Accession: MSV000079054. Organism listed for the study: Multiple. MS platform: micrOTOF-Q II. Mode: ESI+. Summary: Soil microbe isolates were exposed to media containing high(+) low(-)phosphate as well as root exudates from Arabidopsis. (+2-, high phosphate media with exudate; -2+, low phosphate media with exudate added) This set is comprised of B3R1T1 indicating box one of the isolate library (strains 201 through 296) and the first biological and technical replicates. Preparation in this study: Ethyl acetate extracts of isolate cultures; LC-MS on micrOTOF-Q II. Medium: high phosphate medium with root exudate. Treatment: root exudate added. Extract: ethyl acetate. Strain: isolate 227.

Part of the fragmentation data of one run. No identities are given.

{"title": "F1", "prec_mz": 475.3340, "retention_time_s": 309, "x": [431.3217, 433.3160, 435.3234, 436.2744, 437.3237, 456.2591, 457.4629, 471.3509, 472.2568, 472.4162, 472.7498, 473.3795], "rel_int": [61, 46, 54, 40, 53, 33, 53, 37, 70, 63, 42, 100]}

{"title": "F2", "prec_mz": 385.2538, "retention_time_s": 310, "x": [160.9955, 231.0980, 273.1204, 274.1245, 275.1177], "rel_int": [27, 4, 100, 15, 10]}

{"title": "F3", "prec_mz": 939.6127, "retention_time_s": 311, "x": [219.1759, 220.1811, 259.1696, 301.1784, 527.3047, 583.3674, 631.3957, 632.4069, 637.4016, 638.4131, 639.4254, 659.3849, 661.4072, 662.4119, 937.5729], "rel_int": [46, 7, 16, 7, 5, 5, 24, 12, 13, 5, 8, 8, 48, 19, 100]}

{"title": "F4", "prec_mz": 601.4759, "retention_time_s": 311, "x": [150.1286, 328.1653, 329.1677, 330.1716, 344.8073, 541.3390, 563.4177, 598.8942, 599.5107], "rel_int": [3, 100, 33, 5, 3, 2, 2, 3, 3]}

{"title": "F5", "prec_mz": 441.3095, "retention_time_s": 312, "x": [315.1552, 371.1596, 397.3073, 403.3033, 439.3519], "rel_int": [16, 5, 10, 8, 100]}

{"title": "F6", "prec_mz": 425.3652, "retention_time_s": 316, "x": [222.9130, 240.9245, 300.8877, 338.8661, 344.8371, 385.2937, 407.3026, 422.3353, 423.3284, 425.3603], "rel_int": [2, 1, 1, 1, 1, 1, 2, 1, 30, 100]}

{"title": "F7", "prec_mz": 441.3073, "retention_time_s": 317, "x": [315.1539, 380.2691, 401.2880, 436.3107, 437.3255, 438.3279, 439.3430], "rel_int": [19, 4, 4, 3, 36, 100, 32]}

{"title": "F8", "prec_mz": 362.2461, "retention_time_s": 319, "x": [158.9687, 362.2417], "rel_int": [12, 100]}

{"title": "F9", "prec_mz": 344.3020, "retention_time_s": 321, "x": [244.1679, 288.2312, 314.2480, 328.2655, 329.2691, 330.2709, 344.2975], "rel_int": [1, 1, 2, 11, 5, 1, 100]}

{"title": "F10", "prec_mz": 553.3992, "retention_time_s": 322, "x": [270.2916, 298.3398, 299.3474, 311.2993, 344.8752, 511.3685, 550.6260, 551.3643, 551.6323, 553.3913], "rel_int": [4, 7, 3, 4, 2, 4, 100, 17, 52, 37]}

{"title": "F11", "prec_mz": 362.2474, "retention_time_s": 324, "x": [158.9659, 226.9551, 300.8774, 358.3135, 360.3047], "rel_int": [40, 79, 100, 40, 44]}

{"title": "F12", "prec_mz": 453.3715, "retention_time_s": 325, "x": [413.3309, 451.3546, 453.3671], "rel_int": [5, 41, 100]}

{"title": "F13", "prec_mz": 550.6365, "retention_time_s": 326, "x": [298.3523, 299.3576, 481.3900, 499.0992, 501.3232, 506.3702, 534.4665, 550.6299], "rel_int": [6, 1, 1, 2, 2, 1, 2, 100]}

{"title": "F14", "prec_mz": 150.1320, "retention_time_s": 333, "x": [120.0812, 134.0972, 135.1044, 136.1103, 150.1283], "rel_int": [2, 13, 63, 5, 100]}

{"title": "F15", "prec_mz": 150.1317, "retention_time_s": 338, "x": [134.0955, 135.1040, 136.1064, 150.1279], "rel_int": [11, 79, 12, 100]}

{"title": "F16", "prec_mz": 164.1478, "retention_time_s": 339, "x": [134.0966, 135.1039, 136.1100, 149.1203, 150.1221, 164.1455], "rel_int": [12, 15, 3, 27, 4, 100]}

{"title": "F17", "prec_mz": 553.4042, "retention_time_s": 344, "x": [263.1997, 313.1829, 314.1858, 315.1819, 550.6254, 551.6289], "rel_int": [3, 100, 13, 5, 9, 5]}

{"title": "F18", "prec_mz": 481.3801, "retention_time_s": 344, "x": [263.2007, 264.2048, 282.3510, 312.1786, 313.1817, 314.1773, 429.1633, 479.2360, 479.3736], "rel_int": [100, 42, 11, 20, 43, 10, 13, 16, 18]}

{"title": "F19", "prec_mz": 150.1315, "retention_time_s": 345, "x": [134.0977, 135.1041, 136.1077, 150.1289], "rel_int": [15, 98, 8, 100]}

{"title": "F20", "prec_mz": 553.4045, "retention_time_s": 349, "x": [263.2003, 312.1763, 313.1834, 314.1865, 315.1819, 550.6276, 551.6306], "rel_int": [4, 3, 100, 14, 4, 11, 6]}

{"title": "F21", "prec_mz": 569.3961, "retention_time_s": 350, "x": [158.9704, 226.9563, 283.2554, 322.8703, 329.1868, 401.2014, 402.2039, 527.4382, 549.5388, 566.5337, 567.2755, 567.4680], "rel_int": [39, 73, 81, 49, 70, 88, 28, 39, 29, 72, 100, 69]}

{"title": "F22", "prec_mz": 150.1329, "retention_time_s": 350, "x": [120.0807, 134.0964, 135.1045, 136.1069, 150.1290], "rel_int": [2, 15, 78, 10, 100]}

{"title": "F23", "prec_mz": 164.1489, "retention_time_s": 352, "x": [134.0989, 135.1028, 136.1134, 148.1149, 149.1217, 150.1225, 164.1461], "rel_int": [18, 19, 5, 6, 21, 6, 100]}

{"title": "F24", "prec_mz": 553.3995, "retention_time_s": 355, "x": [216.9268, 263.2011, 298.3451, 311.3088, 312.1844, 313.1840, 314.1889, 315.1850, 501.3503, 550.6299, 551.3614, 551.6328], "rel_int": [3, 4, 6, 2, 2, 52, 16, 4, 3, 100, 7, 69]}

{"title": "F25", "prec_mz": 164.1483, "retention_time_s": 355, "x": [134.0961, 135.1068, 148.1095, 149.1215, 162.1304, 164.1446], "rel_int": [7, 10, 5, 17, 3, 100]}

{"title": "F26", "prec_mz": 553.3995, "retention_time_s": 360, "x": [296.3395, 298.3516, 311.2919, 312.1764, 313.1814, 314.1896, 511.4161, 550.1801, 550.6279, 551.3767, 551.6306, 553.4028], "rel_int": [4, 6, 2, 25, 36, 7, 3, 2, 100, 2, 63, 14]}

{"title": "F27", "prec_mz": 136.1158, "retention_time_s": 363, "x": [120.0846, 121.0880, 122.1004, 134.1016, 136.1126], "rel_int": [13, 17, 5, 4, 100]}

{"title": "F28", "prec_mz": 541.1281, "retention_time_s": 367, "x": [496.3823, 497.3961, 499.4060, 539.3161, 539.4509, 541.1251], "rel_int": [4, 5, 4, 6, 8, 100]}

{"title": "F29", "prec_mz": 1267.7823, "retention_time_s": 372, "x": [921.5780, 922.5765, 1197.7579, 1198.7598, 1199.7690, 1200.7726, 1201.7767, 1202.7880], "rel_int": [3, 2, 14, 13, 100, 63, 35, 5]}

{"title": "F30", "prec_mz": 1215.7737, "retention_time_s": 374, "x": [497.2632, 701.4255, 702.4232, 724.7513, 1092.9530, 1211.7144, 1212.7245, 1213.7426], "rel_int": [35, 42, 24, 35, 36, 43, 22, 100]}

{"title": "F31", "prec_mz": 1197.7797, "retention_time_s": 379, "x": [219.1820, 259.1649, 260.1774, 608.4169, 609.4202, 610.4296, 611.4500, 786.7150, 895.5673, 896.5538, 898.5964, 917.5490, 918.5323, 919.5662, 920.5556, 921.5684, 1193.7312, 1194.7196, 1195.7440], "rel_int": [5, 10, 3, 100, 85, 11, 4, 3, 4, 4, 4, 5, 4, 7, 4, 7, 7, 6, 63]}

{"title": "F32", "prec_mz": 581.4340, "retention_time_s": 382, "x": [240.9163, 244.9004, 263.2000, 291.2297, 312.8847, 313.1785, 314.1878, 315.1860, 340.2032, 341.2101, 342.2131, 343.2026, 400.8615, 578.4918, 578.6644, 579.4904], "rel_int": [3, 2, 6, 6, 3, 100, 14, 3, 4, 71, 22, 5, 2, 3, 2, 2]}

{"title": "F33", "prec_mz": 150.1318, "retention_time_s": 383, "x": [120.0803, 134.0944, 135.1035, 136.1067], "rel_int": [4, 14, 100, 9]}

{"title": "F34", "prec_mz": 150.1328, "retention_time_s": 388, "x": [134.0946, 135.1042, 136.1079], "rel_int": [11, 100, 10]}

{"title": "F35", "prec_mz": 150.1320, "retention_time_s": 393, "x": [120.0823, 121.0884, 134.0948, 135.1036, 136.1081, 150.1285], "rel_int": [4, 4, 9, 75, 5, 100]}

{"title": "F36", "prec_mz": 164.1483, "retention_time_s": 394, "x": [134.0956, 135.1028, 147.0879, 148.1127, 149.1208], "rel_int": [26, 46, 8, 23, 100]}

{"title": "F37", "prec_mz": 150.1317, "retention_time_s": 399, "x": [120.0826, 134.0960, 135.1042, 136.1094, 150.1286], "rel_int": [2, 13, 77, 5, 100]}

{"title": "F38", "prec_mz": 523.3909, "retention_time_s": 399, "x": [322.8688, 481.3322, 483.4089, 521.4040], "rel_int": [78, 57, 53, 100]}

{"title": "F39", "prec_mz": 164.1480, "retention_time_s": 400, "x": [134.0963, 135.1015, 147.0900, 149.1215, 150.1198, 162.1100], "rel_int": [40, 37, 10, 100, 13, 10]}

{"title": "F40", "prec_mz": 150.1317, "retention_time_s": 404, "x": [120.0829, 122.0964, 134.0962, 135.1051, 136.1073, 150.1292], "rel_int": [2, 1, 9, 60, 9, 100]}

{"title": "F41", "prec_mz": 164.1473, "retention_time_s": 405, "x": [134.0992, 135.1061, 147.1189, 149.1221, 150.1276, 162.1031, 164.1459], "rel_int": [14, 18, 4, 36, 5, 5, 100]}

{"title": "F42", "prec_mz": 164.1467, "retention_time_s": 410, "x": [134.0972, 135.1058, 136.1026, 148.1131, 149.1224, 150.1257, 162.1242, 164.1445], "rel_int": [19, 13, 3, 5, 38, 3, 6, 100]}

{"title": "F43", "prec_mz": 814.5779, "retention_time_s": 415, "x": [226.9502, 548.8182, 562.8445, 810.8239, 811.5249, 811.7676, 814.5794], "rel_int": [11, 5, 8, 7, 14, 7, 100]}

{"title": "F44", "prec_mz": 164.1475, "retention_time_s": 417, "x": [134.0938, 135.0999, 147.0984, 148.1144, 149.1225, 164.1452], "rel_int": [10, 14, 3, 6, 30, 100]}

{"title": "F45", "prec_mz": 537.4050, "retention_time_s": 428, "x": [369.2081, 370.2246], "rel_int": [100, 75]}

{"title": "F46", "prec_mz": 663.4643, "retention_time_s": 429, "x": [307.1028, 327.0744, 383.1360, 384.1410, 439.1956, 440.1998, 441.1989, 495.2584, 496.2611, 497.2602, 551.3196, 552.3237, 553.3237, 607.3821, 608.3834], "rel_int": [2, 13, 28, 8, 51, 16, 2, 100, 29, 6, 39, 16, 4, 10, 5]}

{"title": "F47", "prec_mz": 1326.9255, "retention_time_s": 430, "x": [383.1301, 439.1973, 440.2033, 495.2592, 496.2645, 497.2656, 537.3890, 551.3204, 552.3264, 553.3290, 607.3804, 608.3862, 609.3881, 663.4410, 664.4466, 665.4459, 685.4354], "rel_int": [3, 6, 4, 88, 28, 6, 2, 88, 28, 8, 100, 36, 9, 87, 31, 8, 3]}

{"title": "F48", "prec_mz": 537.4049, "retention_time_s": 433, "x": [230.9295, 369.2037, 425.4193, 462.7473, 497.3679, 535.4335], "rel_int": [31, 100, 37, 24, 70, 72]}

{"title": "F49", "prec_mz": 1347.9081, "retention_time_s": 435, "x": [226.9570, 641.8041, 685.4310, 686.4368, 687.4340, 813.5790], "rel_int": [4, 3, 100, 37, 13, 4]}

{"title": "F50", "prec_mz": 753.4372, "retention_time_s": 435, "x": [226.9490, 685.4311, 686.4432, 687.4396, 688.4529, 720.4612, 749.4150, 749.8842], "rel_int": [5, 100, 24, 13, 13, 9, 4, 6]}

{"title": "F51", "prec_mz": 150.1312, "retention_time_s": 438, "x": [120.0790, 134.0958, 135.1035, 136.1084, 150.1276], "rel_int": [1, 6, 54, 6, 100]}

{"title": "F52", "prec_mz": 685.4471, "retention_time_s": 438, "x": [216.9270, 226.0708, 226.9406, 683.4493], "rel_int": [97, 100, 95, 64]}

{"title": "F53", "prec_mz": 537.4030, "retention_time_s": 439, "x": [129.9880, 369.2022, 370.2121, 535.4317], "rel_int": [25, 100, 25, 22]}

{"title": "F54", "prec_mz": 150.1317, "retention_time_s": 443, "x": [120.0807, 121.0829, 134.0965, 135.1053, 136.1079, 148.1086, 150.1288], "rel_int": [3, 2, 13, 71, 8, 2, 100]}

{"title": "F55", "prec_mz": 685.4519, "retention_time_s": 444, "x": [298.9258], "rel_int": [100]}

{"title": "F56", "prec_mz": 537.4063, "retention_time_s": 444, "x": [129.9855, 197.9742, 230.9268, 535.3837], "rel_int": [54, 72, 100, 63]}

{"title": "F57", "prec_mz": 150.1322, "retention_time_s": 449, "x": [120.0781, 134.0949, 135.1036, 136.1080], "rel_int": [5, 20, 100, 9]}

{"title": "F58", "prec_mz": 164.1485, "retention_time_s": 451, "x": [134.0934, 135.1038, 148.1129, 149.1174, 150.1258, 164.1452], "rel_int": [23, 22, 9, 38, 4, 100]}

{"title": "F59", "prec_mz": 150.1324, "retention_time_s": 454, "x": [120.0783, 134.0945, 135.1031, 136.1066], "rel_int": [3, 26, 100, 16]}

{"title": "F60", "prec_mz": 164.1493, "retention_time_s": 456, "x": [134.0937, 135.1028, 136.1061, 148.1080, 149.1170, 150.1267], "rel_int": [90, 69, 16, 30, 100, 13]}

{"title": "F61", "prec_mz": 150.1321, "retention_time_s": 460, "x": [120.0808, 134.0961, 135.1052, 136.1082, 150.1286], "rel_int": [3, 9, 71, 6, 100]}

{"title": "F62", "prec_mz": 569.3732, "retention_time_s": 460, "x": [158.9659, 226.9535, 298.9232, 322.8705, 456.8463, 566.5681, 567.5095], "rel_int": [63, 100, 25, 48, 12, 28, 17]}

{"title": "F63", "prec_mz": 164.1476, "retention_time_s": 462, "x": [134.0946, 135.1054, 136.1107, 148.1140, 149.1225, 150.1211, 164.1440], "rel_int": [13, 20, 6, 3, 43, 9, 100]}
